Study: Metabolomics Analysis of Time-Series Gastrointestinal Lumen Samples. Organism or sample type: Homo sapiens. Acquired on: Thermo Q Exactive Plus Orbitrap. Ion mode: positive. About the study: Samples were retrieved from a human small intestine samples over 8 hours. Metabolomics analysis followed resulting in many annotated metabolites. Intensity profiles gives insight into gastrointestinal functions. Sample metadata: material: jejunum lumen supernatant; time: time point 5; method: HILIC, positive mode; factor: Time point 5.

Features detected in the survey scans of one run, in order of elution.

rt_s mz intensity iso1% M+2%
517 342.1042 2.1e5 - -
517 118.0654 2.5e6 - -
517 337.1115 8.9e5 16 -
517 70.0653 4.5e5 - -
518 116.1073 1.2e6 - -
518 287.2449 3.2e5 - -
518 163.1333 9.8e5 - -
518 214.1442 3.4e5 - -
519 75.1000 1.5e6 - -
519 83.0606 8.4e5 - -
519 414.2358 7.8e5 22 -
519 367.1221 7.5e5 18 -
519 314.1089 2.7e5 - -
519 319.0646 2.6e5 - -
519 431.3854 2.5e5 - -
519 112.0953 2.3e5 - -
519 521.1101 2.1e5 - -
519 164.0923 1.9e5 - -
519 323.0958 2.4e5 - -
519 377.0702 2.0e5 - -
519 379.1222 1.9e5 - -
519 436.2179 1.9e5 - -
520 266.1243 1.1e6 13 -
520 205.1188 5.3e5 - -
520 166.0537 4.8e5 - -
520 244.1301 2.9e5 - -
520 187.1081 1.9e5 - -
520 102.1280 1.5e6 - -
520 286.1517 5.2e5 - -
520 174.1040 5.2e5 - -
520 359.2662 4.8e5 20 -
520 335.0958 3.4e5 - -
520 264.1197 3.2e5 - -
520 375.1885 2.4e5 - -
520 618.3108 1.8e5 - -
520 231.0987 1.8e5 - -
521 135.0811 3.8e5 - -
521 178.9931 2.0e5 - -
521 247.0585 1.2e6 - -
521 104.1072 7.0e5 - -
521 269.0402 2.9e5 - -
521 560.3051 2.2e5 - -
522 367.1510 6.9e5 18 -
522 214.1480 6.3e5 - -
522 74.0989 2.3e5 - -
522 389.1327 2.2e5 - -
522 104.1072 1.7e6 7 -
522 77.0389 1.6e6 - -
522 154.1343 6.6e5 - -
522 89.0759 5.6e5 - -
522 232.1301 2.8e5 - -
523 515.2143 2.4e6 25 -
523 64.5262 1.7e6 - -
523 64.5273 1.0e6 - -
523 88.1123 6.4e5 - -
523 537.1962 6.3e5 - -
523 125.0004 3.5e5 - -
523 184.0739 3.3e5 - -
523 292.1037 2.7e5 - -
523 284.1074 2.6e5 - -
523 273.1869 2.4e5 - -
523 98.9845 2.0e5 - -
523 118.0865 2.3e6 - -
523 622.2101 1.5e6 23 -
523 134.0753 1.4e6 - -
523 88.0697 9.5e5 - -
523 84.0446 5.6e5 - -
523 296.0669 5.4e5 - -
523 87.0634 3.0e5 - -
523 316.1638 2.2e5 - -
523 151.1019 1.9e6 - -
523 174.0903 1.7e6 7 -
523 89.0760 1.0e6 - -
523 150.0765 3.5e5 - -
523 221.0192 1.8e5 - -
524 203.1032 1.9e6 11 -
524 169.0588 4.2e5 - -
524 196.0723 2.1e5 - -
524 447.2210 2.0e5 - -
524 106.1026 1.9e5 - -
524 502.2997 3.2e5 - -
524 451.2676 2.3e5 - -
525 323.0959 2.6e5 - -
525 516.2071 1.8e5 - -
525 118.0654 2.2e6 - -
525 72.0810 1.5e6 - -
525 214.0328 6.5e5 - -
525 331.2350 2.2e5 - -
526 142.0041 2.0e5 - -
526 430.3036 6.7e5 27 -
526 337.1115 6.7e5 - -
526 319.0645 2.8e5 - -
527 106.0502 1.9e6 - -
527 353.1064 9.2e5 12 -
527 60.0447 6.8e5 - -
527 303.1672 6.7e5 - -
527 335.0957 4.5e5 - -
527 387.2727 4.2e5 12 -
527 182.0929 2.9e5 - -
527 178.9931 2.0e5 - -
527 202.0694 1.9e5 - -
527 205.0687 1.9e5 - -
527 180.0872 1.1e6 - -
527 451.1862 1.1e6 17 -
527 572.3783 8.6e5 26 -
527 63.0635 7.9e5 - -
527 325.1492 5.9e5 - -
527 448.1674 3.8e5 - -
527 91.0584 3.7e5 - -
527 385.2568 3.3e5 - -
527 306.1668 2.7e5 - -
527 276.1563 2.5e5 - -
527 108.0627 2.0e5 - -
527 91.7785 1.8e5 - -
528 255.1459 2.1e6 10 -
528 72.0810 1.7e6 - -
528 453.2022 5.5e5 18 -
528 383.0962 3.5e5 - -
528 450.1827 2.4e5 - -
528 357.2506 1.8e5 - -
528 183.0868 1.2e6 4 -
528 191.1032 5.3e5 - -
528 289.1514 2.8e5 - -
528 711.2545 2.4e5 22 -
528 350.2247 2.3e5 49 -
528 258.1457 2.1e5 - -
529 390.1982 1.3e6 21 -
529 709.2371 3.5e5 33 -
529 362.1667 3.2e5 - -
529 129.0549 2.3e5 - -
529 165.0762 2.1e5 - -
529 524.2198 2.0e5 - -
529 100.1123 5.7e5 - -
529 375.1884 1.9e5 - -
530 122.0967 8.0e5 - -
530 293.0852 5.2e5 - -
530 118.0654 2.3e6 - -
530 155.0431 1.4e6 9 -
530 98.0967 2.2e5 - -
530 269.1619 1.9e5 - -
530 390.1383 1.9e5 - -
531 136.0800 1.5e6 7 -
531 477.1950 5.9e5 - -
531 112.0953 2.1e5 - -
531 467.2240 2.1e5 - -
531 177.0252 1.9e5 - -
531 139.1234 2.2e6 - -
531 75.1000 1.3e6 - -
531 158.0619 2.8e5 - -
531 377.0703 2.6e5 - -
531 275.1260 2.2e5 - -
532 475.1783 2.4e6 18 -
532 340.1988 8.1e5 17 -
532 116.0345 7.6e5 - -
532 134.0645 7.3e5 14 -
532 83.0606 7.2e5 - -
532 381.0804 6.8e5 - -
532 478.1972 3.9e5 - -
532 297.1177 3.0e5 - -
532 519.1423 2.2e5 - -
532 303.1675 2.1e5 - -
532 91.2746 2.0e5 - -
532 362.1560 2.0e5 - -
532 180.1368 1.9e5 - -
532 707.2234 2.3e6 28 -
532 102.1280 1.5e6 - -
532 87.0555 1.1e6 - -
532 115.1233 9.9e5 - -
532 497.1605 8.0e5 16 -
532 214.1483 6.3e5 - -
532 319.1410 6.2e5 - -
532 88.0696 3.7e5 - -
532 420.2099 3.0e5 - -
532 442.1920 2.6e5 - -
532 460.2599 2.2e5 56 -
532 135.0816 1.4e6 7 -
532 89.0760 3.9e5 - -
532 734.4101 3.5e5 43 -
532 107.0866 3.2e5 - -
532 436.7467 2.8e5 - -
533 133.0689 2.3e6 6 -
533 87.0635 1.4e6 - -
533 130.0503 1.1e6 - -
533 493.1969 1.1e6 28 -
533 346.1619 1.1e6 17 -
533 294.1822 1.1e6 18 -
533 361.1992 1.0e6 19 -
533 201.0875 1.0e6 11 -
533 200.1036 9.9e5 - -
533 152.0830 8.5e5 - -
533 84.0446 8.3e5 7 -
533 105.0741 7.2e5 - -
533 86.0572 6.9e5 - -
533 495.2101 6.8e5 21 -
533 150.0734 6.4e5 - -
533 290.1357 5.3e5 10 -
533 312.1177 4.1e5 - -
533 102.0552 2.5e5 - -
533 240.0963 6.6e5 - -
533 214.0302 5.2e5 - -
